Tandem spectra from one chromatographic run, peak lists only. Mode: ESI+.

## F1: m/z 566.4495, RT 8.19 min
393.295 (100), 281.256 (88), 339.327 (83), 332.183 (80), 550.427 (80), 539.715 (76), 557.876 (76), 549.443 (67), 167.083 (65), 386.267 (65), 401.310 (65), 311.296 (60), 327.185 (59), 551.324 (56), 310.306 (52), 423.359 (52), 367.321 (51), 395.323 (51), 429.265 (50), 198.144 (49), 431.264 (47), 179.158 (44)

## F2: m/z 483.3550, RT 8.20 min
481.265 (100), 481.310 (54), 481.356 (53), 284.818 (40), 177.136 (39), 324.892 (30), 211.128 (27), 350.869 (26), 348.814 (25), 403.898 (25), 459.505 (23), 368.329 (22), 356.210 (20), 383.322 (20), 459.664 (18), 481.790 (17), 289.174 (16), 481.181 (15), 421.325 (15), 352.798 (12)

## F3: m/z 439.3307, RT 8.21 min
439.337 (100), 437.237 (11), 325.204 (3), 279.813 (3), 314.211 (2), 388.812 (2), 351.311 (2), 177.167 (2), 367.262 (2), 305.881 (1), 436.211 (1), 342.987 (1), 270.234 (1)

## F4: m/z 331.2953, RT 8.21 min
286.871 (100), 284.795 (91), 212.243 (73), 144.064 (71), 117.073 (58), 313.294 (41), 95.014 (18)

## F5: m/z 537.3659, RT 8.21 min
537.374 (100), 299.342 (6), 281.339 (6), 411.673 (5), 297.318 (4), 508.916 (4), 281.308 (4), 297.279 (4), 463.745 (4), 535.396 (4), 275.125 (3), 456.368 (3), 192.899 (3), 322.820 (3), 396.309 (2), 375.950 (2), 532.326 (2), 243.211 (1)

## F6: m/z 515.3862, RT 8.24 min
371.273 (100), 127.109 (19), 99.123 (18), 372.280 (17), 445.019 (15), 371.350 (15), 473.729 (14), 283.879 (13), 345.977 (13), 263.090 (12), 372.383 (12), 513.393 (11), 369.250 (11), 497.382 (10), 470.836 (9), 513.266 (8), 319.991 (8), 369.204 (8), 424.772 (7), 374.164 (7), 373.287 (5), 492.753 (3)

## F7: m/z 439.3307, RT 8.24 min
437.235 (100), 161.132 (33), 233.040 (32), 177.111 (26), 243.092 (20), 232.179 (19), 324.782 (19), 214.143 (18), 378.782 (12), 421.829 (9), 355.870 (7)

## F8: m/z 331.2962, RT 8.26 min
331.299 (100), 313.293 (28), 113.030 (25), 135.079 (20), 147.086 (18), 180.916 (18), 329.279 (15), 112.964 (14), 314.037 (12), 254.866 (12), 261.127 (12), 271.195 (10), 131.085 (10)

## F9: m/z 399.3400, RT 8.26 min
323.294 (100), 117.090 (41), 324.293 (34), 265.249 (21), 330.844 (19), 184.887 (17), 321.298 (17), 314.134 (14), 191.001 (13), 149.023 (12), 374.875 (10), 336.898 (10), 283.277 (10), 324.905 (7), 396.875 (7), 326.370 (7), 86.103 (5), 325.319 (4)

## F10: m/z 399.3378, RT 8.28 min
323.294 (100), 324.294 (18), 117.093 (13), 117.115 (10), 264.059 (8), 397.311 (7), 162.903 (7), 323.362 (7), 325.301 (7), 297.122 (6), 382.749 (5), 397.832 (4), 324.324 (3), 328.946 (2), 326.785 (1)

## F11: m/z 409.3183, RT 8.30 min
409.324 (100), 260.890 (13), 345.912 (13), 392.792 (11), 346.346 (10)

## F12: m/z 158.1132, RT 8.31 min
139.117 (100), 124.417 (10)

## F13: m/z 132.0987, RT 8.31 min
126.957 (100), 132.100 (95), 101.006 (57), 86.095 (36), 115.966 (36), 118.966 (31)

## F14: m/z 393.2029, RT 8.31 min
171.117 (100), 149.054 (98), 390.214 (74), 150.024 (66), 108.985 (56), 167.036 (47), 354.792 (40), 391.373 (32), 167.065 (23)

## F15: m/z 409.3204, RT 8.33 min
409.323 (100), 337.234 (15), 331.335 (11), 271.169 (11), 407.236 (11), 184.881 (11), 372.755 (10), 199.168 (9), 258.897 (8)

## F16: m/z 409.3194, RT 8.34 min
242.925 (100), 407.179 (98), 371.835 (82), 280.907 (72), 207.034 (61), 369.188 (60), 407.366 (47)

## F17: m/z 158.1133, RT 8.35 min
158.114 (100), 133.966 (23), 141.089 (16), 90.976 (13)

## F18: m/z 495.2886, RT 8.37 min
493.361 (100), 221.141 (92), 219.883 (78), 185.888 (77), 101.071 (75), 117.087 (68), 270.807 (65), 284.813 (62), 239.154 (61), 157.080 (60), 451.266 (55), 362.830 (52), 371.149 (42), 413.088 (42), 413.248 (41), 385.246 (40), 381.776 (32), 469.932 (21)

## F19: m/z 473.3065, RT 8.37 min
417.249 (100), 361.199 (98), 473.307 (66), 214.055 (42), 305.130 (41), 249.073 (30), 407.823 (29), 334.000 (28), 333.749 (27), 471.339 (27), 303.835 (25), 173.114 (24), 362.209 (24), 430.814 (24), 250.065 (23), 135.107 (22), 371.311 (22), 325.299 (22), 177.049 (21), 426.733 (21), 439.309 (21), 302.826 (21)

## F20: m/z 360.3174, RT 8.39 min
360.320 (100), 123.049 (20), 340.856 (19), 272.087 (17), 278.120 (14), 190.895 (13), 358.145 (12), 260.076 (11), 133.170 (4)

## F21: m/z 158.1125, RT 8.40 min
158.115 (100), 133.980 (21), 95.086 (17)

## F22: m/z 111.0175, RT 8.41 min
109.020 (100)

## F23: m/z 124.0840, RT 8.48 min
124.086 (100), 123.092 (14), 124.039 (1), 124.154 (1)

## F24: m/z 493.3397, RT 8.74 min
327.250 (100), 328.254 (27), 349.238 (22), 99.119 (7), 382.873 (5), 343.188 (5), 349.202 (5), 350.234 (5), 491.303 (5), 418.834 (4), 329.256 (4), 366.185 (4), 150.078 (4), 354.802 (4), 191.112 (4), 446.735 (3), 490.694 (3), 329.394 (3)

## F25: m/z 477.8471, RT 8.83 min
281.317 (100), 133.084 (98), 141.163 (83), 309.106 (83), 329.185 (80), 177.118 (68), 393.206 (68), 89.060 (56), 327.200 (55), 282.315 (55), 377.222 (52), 89.085 (49), 163.992 (45), 271.158 (44), 421.229 (44), 169.198 (42), 254.143 (42), 318.698 (41), 155.002 (41), 222.137 (40), 208.908 (40), 260.894 (40)

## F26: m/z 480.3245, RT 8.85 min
329.186 (100), 208.107 (46), 141.160 (43), 253.144 (43), 225.254 (41), 198.222 (40), 415.400 (40), 245.171 (40), 354.238 (40), 168.024 (39), 478.371 (39), 331.179 (37), 244.083 (36), 199.095 (36), 336.740 (36), 477.451 (34), 432.868 (31), 238.165 (26), 334.192 (26), 365.164 (24), 461.346 (24), 390.746 (19)

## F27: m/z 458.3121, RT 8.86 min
458.316 (100), 162.908 (23), 114.137 (22), 316.187 (21), 184.892 (17), 456.319 (16), 399.276 (14), 437.233 (12)

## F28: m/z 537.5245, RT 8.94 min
282.277 (100), 281.294 (25), 283.284 (21), 299.304 (14), 300.305 (5), 254.245 (3), 239.232 (2), 534.408 (2), 266.051 (1), 302.323 (1), 535.323 (1), 206.891 (1), 387.397 (1), 535.387 (1), 190.895 (1), 313.188 (1)

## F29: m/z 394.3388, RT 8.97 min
394.345 (100), 322.250 (13), 158.120 (3), 250.163 (3), 309.276 (3), 280.153 (3), 334.996 (3), 379.155 (2), 252.174 (2), 323.264 (2), 190.897 (2), 223.886 (2), 323.236 (2), 329.980 (1), 281.846 (1)

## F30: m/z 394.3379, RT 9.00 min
229.041 (100), 268.118 (100), 333.996 (70), 357.832 (58), 250.160 (57), 180.139 (54), 233.146 (11)

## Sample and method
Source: Homo sapiens
Instrument: maXis
This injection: method: C18 reverse phase, ESI positive, maXis; extract: ethanol-water 1:1; clinical group: healthy; material: facial skin swab
Project: Shiseido skin samples
Accession: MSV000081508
